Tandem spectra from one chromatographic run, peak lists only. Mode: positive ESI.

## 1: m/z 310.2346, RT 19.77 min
130.060:100 264.073:88 292.165:78 109.060:61 308.216:53 105.027:52 107.080:51 97.071:49 264.213:49 263.070:47 267.254:45 294.112:43 308.125:41 117.059:39 124.011:39 276.127:36 295.133:36 307.153:36 245.897:35 262.021:31 266.144:30 101.060:25

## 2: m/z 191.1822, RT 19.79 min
103.049:100 119.054:65 107.080:54 105.069:52 135.110:40 109.093:26 91.053:24 120.083:17 176.048:13 166.192:8

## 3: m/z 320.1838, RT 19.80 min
285.151:100 286.153:17 257.148:12 142.074:8 200.079:7 143.079:6 129.065:6 267.134:6 141.067:5 273.185:5 215.109:4 287.155:4 115.051:4 303.234:4

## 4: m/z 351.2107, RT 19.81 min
299.197:100 335.061:100 333.184:89 349.174:87 282.098:80 332.130:75 96.086:68 105.059:68 130.100:68 304.094:63 254.060:62 282.989:59 295.237:59 293.012:58 303.181:56 334.262:56 273.209:52 311.000:52 325.214:52 103.095:51 108.098:51 257.095:49

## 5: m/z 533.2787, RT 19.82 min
533.285:100 325.144:12 531.305:8 91.050:7 515.271:6 419.070:4 302.126:4 273.113:4 280.215:4 519.281:4 396.100:4 283.219:4 299.256:3 499.280:3 341.292:3 419.288:3 301.166:3 340.302:3 467.235:3 463.312:3 471.133:3 112.082:3

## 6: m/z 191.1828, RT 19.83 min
105.070:100 91.053:65 103.056:43 93.066:37 107.081:34 108.028:29 120.088:26 122.107:25 131.142:25 106.076:22 119.067:20 63.886:16 89.962:15

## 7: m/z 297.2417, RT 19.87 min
113.055:100 107.081:75 97.060:70 128.075:63 105.055:61 269.121:61 147.119:55 120.057:54 271.059:49 121.098:48 111.077:46 119.080:46 281.162:46 283.050:46 94.044:45 109.060:42 93.065:41 268.110:39 104.073:38 266.076:38 280.084:37 278.034:35

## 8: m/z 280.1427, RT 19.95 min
103.052:100 105.070:69 107.063:52 110.000:43 181.070:42 190.091:39 113.012:34 278.168:32 266.075:30 268.058:27 278.263:20 263.188:16 248.782:13 216.905:9

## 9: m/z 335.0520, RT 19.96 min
335.054:100 276.028:50 333.157:46 299.103:43 119.085:38 107.087:37 130.044:32 286.034:31 118.061:29 109.109:27 134.093:27 274.111:27 277.032:27 299.194:27 301.077:27 319.214:27 97.002:26 309.135:26 105.076:25 112.093:25 257.030:25 110.134:24

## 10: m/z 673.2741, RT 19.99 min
348.128:100 326.147:28 349.137:25 313.068:22 347.247:11 337.249:9 351.220:8 400.267:7 407.305:7 657.468:7 327.164:7 371.185:7 638.316:6 465.247:6 280.148:6 429.322:6 309.220:6 390.162:6 372.184:5 381.255:5 671.442:5 363.253:5

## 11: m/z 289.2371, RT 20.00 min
135.109:100 116.062:91 95.083:84 103.051:70 109.103:67 104.047:66 105.078:66 140.046:66 287.096:61 129.040:56 157.098:55 119.998:52 106.078:49 119.076:48 156.058:45 253.204:45 272.982:45 260.069:41 123.114:38 114.948:35 111.012:33 163.155:33

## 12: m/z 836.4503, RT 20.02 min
326.149:100 327.149:39 280.145:36 311.250:21 452.279:20 351.209:13 491.271:11 281.152:10 513.227:9 395.153:8 430.212:7 525.262:7 512.229:7 308.214:7 533.295:7 288.112:7 466.176:7 483.283:7 173.889:7 477.081:7 371.120:7 285.228:7

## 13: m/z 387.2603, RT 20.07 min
369.260:100 370.267:26 323.201:17 97.024:16 95.082:15 109.105:14 371.251:12 123.114:11 121.062:8 385.337:8 271.041:6 91.050:6 351.229:6 298.057:6 97.100:6 135.087:6 322.313:5 101.052:5 109.034:4 145.067:4

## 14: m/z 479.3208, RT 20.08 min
369.262:100 387.273:36 370.267:21 388.277:10 97.025:10 109.029:9 95.081:7 109.100:5 111.117:4 299.254:4 371.262:4

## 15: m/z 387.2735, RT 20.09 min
369.259:100 95.084:22 370.266:20 109.031:18 385.333:12 109.108:12 97.024:11 111.108:10 123.113:9 127.044:6 93.069:6 327.262:5 313.173:5 81.066:5 341.196:4 323.198:4

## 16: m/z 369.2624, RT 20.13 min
333.248:100 130.060:72 91.050:60 288.152:42 367.128:42 335.221:37 269.091:36 284.097:35 343.164:35 309.158:33 331.320:32 109.104:31 161.963:31 95.084:30 143.081:30 335.127:30 336.122:30 257.097:29 325.105:29 108.048:28 326.138:27 139.052:27

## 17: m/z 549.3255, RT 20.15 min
369.266:100 429.254:39 387.280:22 370.262:22 528.427:16 529.422:16 547.338:15 362.129:14 533.269:14 270.084:13 516.302:12 388.271:12 111.048:11 414.169:11 279.113:10 98.033:10 293.125:10 276.060:9 135.047:9 532.266:9 287.079:9 415.111:9

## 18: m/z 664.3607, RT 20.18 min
664.357:100 501.303:8 502.308:5 389.274:2 387.263:2 551.496:2 662.681:2 662.299:2 388.269:1 339.113:1

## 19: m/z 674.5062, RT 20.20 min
674.500:100 657.483:34 658.486:22 349.256:20 117.092:15 291.222:15 407.295:12 309.224:9 657.653:6 672.388:6 483.343:6 387.265:5 412.059:5 350.252:4 367.261:4 158.105:4 269.026:4 344.308:4 118.082:4 356.399:4 465.331:4 589.362:4

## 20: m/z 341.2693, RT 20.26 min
339.119:100 107.061:37 298.067:27 323.211:25 310.004:20 123.048:19 105.069:16 283.266:15 92.057:15 97.005:15 146.115:15 133.087:15 99.039:13 118.072:12 305.237:12 303.199:12 281.190:11 303.700:11 123.117:10 163.097:10 273.041:10 265.075:10

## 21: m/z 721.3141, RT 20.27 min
663.356:100 721.314:53 501.292:20 718.525:19 664.371:16 702.489:15 719.549:15 502.302:10 701.511:10 421.138:9 503.303:9 291.224:8 293.057:7 552.503:7 328.063:7 432.164:6 492.774:6 319.250:6 546.192:6 665.352:6 118.106:6 479.257:6

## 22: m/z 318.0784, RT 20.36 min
318.078:100 258.059:47 259.058:10 105.033:9 316.113:4 133.031:4 260.057:3 91.049:3 288.127:2 132.042:2

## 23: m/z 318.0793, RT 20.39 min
318.080:100 258.057:46 259.058:11 105.034:5 160.041:4 260.059:4 120.042:4 104.038:3 133.025:2 129.039:2

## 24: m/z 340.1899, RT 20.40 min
340.191:100 93.060:11 101.077:11 119.084:11 296.282:10 105.068:7 95.080:6 118.063:6 321.190:6 121.075:6 144.077:6 323.260:6 264.747:5 324.339:5 291.200:5 270.285:5 103.046:5 293.090:5 123.075:5 280.197:5 304.242:5 319.039:5

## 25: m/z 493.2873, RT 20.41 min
339.290:100 413.321:55 340.289:28 414.328:24 348.125:17 411.220:16 491.291:16 439.314:15 378.194:14 283.162:14 335.123:14 475.306:13 439.220:12 95.077:12 363.256:12 490.224:12 360.154:12 369.246:12 347.194:12 491.163:12 457.278:11 431.076:11

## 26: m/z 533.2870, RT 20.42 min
533.284:100 531.307:9 530.306:7 515.284:6 339.293:5 380.291:4 325.083:3 441.242:3 276.101:3 379.284:3 403.186:3 342.353:2 340.285:2 442.228:2 95.084:2 341.306:2 318.136:2 107.960:2 409.170:2 518.226:2 459.250:2 501.198:2

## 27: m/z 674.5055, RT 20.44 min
674.508:100 657.469:52 401.286:46 291.215:32 658.480:21 384.284:13 402.284:13 383.277:12 117.088:10 349.254:10 367.261:7 97.022:6 465.333:6 292.226:6 483.356:5 350.270:4 95.078:4 533.271:4 118.090:4 175.127:4 672.289:4 659.483:3

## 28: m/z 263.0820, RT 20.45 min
140.048:100 263.082:57 167.058:21 141.051:19 113.049:8 114.029:8 168.059:5 185.066:5 103.050:4 116.052:4

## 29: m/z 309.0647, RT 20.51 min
116.057:100 296.024:56 166.031:41 291.191:36 109.069:32 250.042:32 157.089:30 123.008:30 138.046:28 307.312:27 127.108:24 273.123:24 123.109:24 307.187:24 290.189:23 95.991:22 151.039:22 262.133:22 275.207:22 131.048:22 296.910:22 238.018:21

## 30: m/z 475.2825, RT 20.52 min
313.224:100 273.224:79 473.231:79 293.121:65 375.208:65 259.181:57 331.050:53 455.345:51 337.216:50 105.063:50 262.059:50 434.246:50 296.198:48 295.201:47 288.207:45 360.147:44 290.131:44 341.168:44 287.112:43 423.296:43 97.002:42 234.075:41

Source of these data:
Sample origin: Bacteria (unidentified marine isolate)
Mass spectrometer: micrOTOF-Q II
Preparation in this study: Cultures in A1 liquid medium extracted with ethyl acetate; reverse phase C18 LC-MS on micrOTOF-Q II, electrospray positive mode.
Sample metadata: method: C18 reverse phase, ESI positive, micrOTOF-Q II; extract: ethyl acetate; medium: A1 liquid medium; insecticidal activity class: C; material: bacterial culture extract
Dataset: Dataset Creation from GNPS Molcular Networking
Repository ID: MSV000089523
